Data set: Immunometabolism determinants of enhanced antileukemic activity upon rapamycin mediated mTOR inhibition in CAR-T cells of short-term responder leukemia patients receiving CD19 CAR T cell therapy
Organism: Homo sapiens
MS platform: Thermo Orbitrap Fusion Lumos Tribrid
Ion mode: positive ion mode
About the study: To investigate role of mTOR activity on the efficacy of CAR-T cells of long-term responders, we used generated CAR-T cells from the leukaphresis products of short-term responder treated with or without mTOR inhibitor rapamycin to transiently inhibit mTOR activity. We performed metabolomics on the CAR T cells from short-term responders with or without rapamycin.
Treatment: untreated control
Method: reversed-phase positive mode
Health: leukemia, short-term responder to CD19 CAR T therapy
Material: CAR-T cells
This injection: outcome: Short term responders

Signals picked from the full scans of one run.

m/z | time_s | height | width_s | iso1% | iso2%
432.2381 | 821 | 1.9e6 | 4 | 30 | -
277.2162 | 821 | 5.0e5 | 65 | - | -
461.2735 | 821 | 3.8e5 | 7 | - | -
537.2674 | 821 | 3.2e5 | 15 | - | -
371.3265 | 821 | 3.1e5 | 4 | - | -
335.2198 | 822 | 1.5e6 | 27 | - | -
378.2122 | 822 | 1.5e6 | 7 | - | -
170.0964 | 822 | 6.1e5 | 4 | - | -
149.0597 | 822 | 5.8e5 | 5 | - | -
113.0167 | 822 | 4.1e5 | 47 | - | -
271.1905 | 822 | 3.4e5 | 30 | - | -
507.2941 | 822 | 3.2e5 | 15 | - | -
386.1868 | 822 | 2.9e5 | 5 | - | -
446.2750 | 822 | 3.0e5 | 14 | - | -
288.2536 | 823 | 4.8e5 | 4 | - | -
165.1638 | 823 | 3.7e5 | 12 | - | -
318.2639 | 823 | 3.2e5 | 7 | - | -
186.1853 | 824 | 6.2e5 | 8 | - | -
449.2888 | 824 | 4.1e5 | 12 | - | -
365.2680 | 824 | 3.3e5 | 7 | - | -
689.3721 | 824 | 3.2e5 | 3 | - | -
323.2209 | 824 | 5.3e5 | 32 | - | -
281.2474 | 824 | 3.0e5 | 4 | - | -
288.1961 | 825 | 3.3e5 | 3 | - | -
195.9935 | 825 | 3.0e5 | 16 | - | -
117.9595 | 825 | 3.0e5 | 29 | - | -
325.2374 | 826 | 6.4e5 | 13 | - | -
300.2536 | 826 | 6.1e5 | 10 | - | -
393.2264 | 826 | 4.2e5 | 74 | - | -
229.1437 | 826 | 3.3e5 | 18 | - | -
244.1544 | 826 | 3.3e5 | 14 | - | -
330.1911 | 826 | 3.0e5 | 13 | - | -
265.2163 | 826 | 8.9e5 | 20 | - | -
111.5218 | 826 | 5.5e5 | 25 | - | -
481.2786 | 826 | 5.2e5 | 85 | - | -
356.2793 | 826 | 4.8e5 | 15 | - | -
553.2989 | 826 | 4.8e5 | 58 | - | -
787.6688 | 826 | 3.4e5 | 12 | - | -
369.3515 | 827 | 7.2e5 | 34 | - | -
525.3041 | 827 | 6.0e5 | 34 | - | -
293.2113 | 827 | 5.9e5 | 74 | - | -
672.4895 | 827 | 3.4e5 | 3 | - | -
539.3202 | 827 | 3.4e5 | 30 | - | -
305.2101 | 827 | 3.1e5 | 7 | - | -
259.1903 | 827 | 3.1e5 | 4 | - | -
360.3625 | 827 | 5.5e5 | 2 | - | -
430.3891 | 827 | 5.4e5 | 6 | - | -
339.2527 | 827 | 4.9e5 | 19 | - | -
384.3108 | 827 | 3.5e5 | 18 | - | -
655.3676 | 827 | 3.3e5 | 4 | - | -
395.2422 | 827 | 3.0e5 | 3 | - | -
283.2269 | 828 | 6.1e5 | 13 | - | -
346.1858 | 828 | 3.1e5 | 10 | - | -
151.1482 | 828 | 3.0e5 | 26 | - | -
583.3456 | 828 | 3.0e5 | 2 | - | -
519.2770 | 828 | 3.0e5 | 5 | - | -
465.2837 | 829 | 4.7e5 | 67 | - | -
479.2999 | 829 | 3.8e5 | 14 | - | -
509.3098 | 829 | 3.7e5 | 4 | - | -
177.0911 | 829 | 3.4e5 | 18 | - | -
509.2729 | 829 | 3.1e5 | 11 | - | -
525.2676 | 829 | 3.0e5 | 18 | - | -
523.3256 | 829 | 3.0e5 | 15 | - | -
123.9643 | 829 | 3.0e5 | 5 | - | -
469.2782 | 829 | 2.9e5 | 26 | - | -
382.3163 | 829 | 1.6e6 | 4 | - | -
443.2632 | 829 | 4.8e5 | 107 | - | -
374.2899 | 829 | 4.1e5 | 24 | - | -
379.2465 | 829 | 3.9e5 | 21 | - | -
688.3464 | 829 | 3.3e5 | 5 | - | -
100.0132 | 829 | 3.3e5 | 10 | - | -
409.1838 | 829 | 3.1e5 | 13 | - | -
138.0994 | 829 | 3.0e5 | 9 | - | -
422.2388 | 830 | 3.7e5 | 16 | - | -
185.1173 | 830 | 3.6e5 | 23 | - | -
581.3304 | 830 | 3.5e5 | 45 | - | -
405.2635 | 830 | 3.1e5 | 5 | - | -
387.2373 | 830 | 3.1e5 | 13 | - | -
312.3628 | 830 | 8.8e5 | 4 | - | -
430.3167 | 830 | 2.9e5 | 3 | - | -
191.1431 | 830 | 2.9e5 | 5 | - | -
384.2958 | 831 | 7.4e5 | 4 | - | -
353.2687 | 831 | 6.3e5 | 66 | - | -
523.2885 | 831 | 4.5e5 | 92 | - | -
335.2581 | 831 | 4.3e5 | 12 | - | -
467.2995 | 831 | 3.9e5 | 39 | - | -
165.9829 | 831 | 3.7e5 | 94 | - | -
244.1544 | 831 | 3.5e5 | 15 | - | -
374.2537 | 831 | 3.5e5 | 8 | - | -
316.2119 | 831 | 3.3e5 | 43 | - | -
378.2485 | 831 | 3.0e5 | 9 | - | -
116.0526 | 832 | 9.8e5 | 127 | - | -
421.2204 | 832 | 3.5e5 | 14 | - | -
233.1539 | 832 | 3.5e5 | 18 | - | -
537.3041 | 832 | 3.0e5 | 5 | - | -
664.3461 | 832 | 9.2e5 | 5 | 43 | -
465.2463 | 832 | 5.8e5 | 34 | - | -
539.3207 | 832 | 3.8e5 | 22 | - | -
381.2630 | 832 | 3.3e5 | 7 | - | -
332.1704 | 832 | 3.3e5 | 23 | - | -
